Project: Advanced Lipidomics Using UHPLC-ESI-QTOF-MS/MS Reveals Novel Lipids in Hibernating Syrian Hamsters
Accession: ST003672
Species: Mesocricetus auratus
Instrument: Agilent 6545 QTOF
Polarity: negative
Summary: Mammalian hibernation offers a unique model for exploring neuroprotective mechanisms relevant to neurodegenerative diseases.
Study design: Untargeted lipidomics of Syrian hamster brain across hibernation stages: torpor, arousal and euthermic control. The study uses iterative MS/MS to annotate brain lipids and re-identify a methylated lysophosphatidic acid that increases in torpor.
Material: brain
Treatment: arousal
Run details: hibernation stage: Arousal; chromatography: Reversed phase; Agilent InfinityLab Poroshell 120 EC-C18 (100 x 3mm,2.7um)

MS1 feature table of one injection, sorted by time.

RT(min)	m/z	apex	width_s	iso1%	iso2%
5.08	405.338	2.5e3	4	22	-
5.08	607.421	2.3e3	5	45	-
5.08	641.571	1.1e3	3	37	-
5.08	431.335	9.2e2	3	-	-
5.10	446.961	8.8e2	28	-	-
5.14	147.004	2.2e3	173	-	-
5.14	142.020	1.1e3	86	-	-
5.15	146.966	2.5e3	21	-	-
5.15	168.835	1.6e3	18	-	-
5.16	188.959	1.1e3	18	-	-
5.17	200.892	7.8e2	21	-	-
5.21	865.502	1.6e3	4	58	-
5.22	409.309	1.3e3	4	41	-
5.23	655.421	8.6e2	4	-	-
5.24	1075.023	7.9e2	5	84	-
5.26	471.279	1.8e3	76	-	-
5.26	1064.533	1.2e3	5	-	-
5.26	900.478	1.1e3	8	68	-
5.27	551.012	1.1e3	26	-	-
5.29	791.486	1.1e3	5	45	-
5.31	228.938	2.2e3	19	-	-
5.31	497.383	8.8e2	6	-	-
5.31	878.496	3.1e3	8	59	-
5.31	439.321	1.0e3	16	-	-
5.34	430.984	7.7e2	69	-	-
5.35	938.484	3.0e3	5	105	-
5.35	841.502	1.7e3	4	53	21
5.35	949.475	1.5e3	4	97	-
5.35	905.517	1.3e3	4	48	-
5.36	117.019	9.7e2	20	-	-
5.37	1006.009	1.5e3	131	-	-
5.39	521.274	2.7e3	91	-	-
5.39	405.285	8.5e2	8	-	-
5.40	1051.974	2.0e3	10	-	-
5.40	1062.466	1.2e3	9	100	-
5.41	468.282	5.2e3	16	-	-
5.41	999.482	3.5e3	10	85	-
5.41	1542.851	1.9e3	5	77	38
5.41	571.414	1.5e3	3	40	-
5.41	634.409	9.4e2	4	47	-
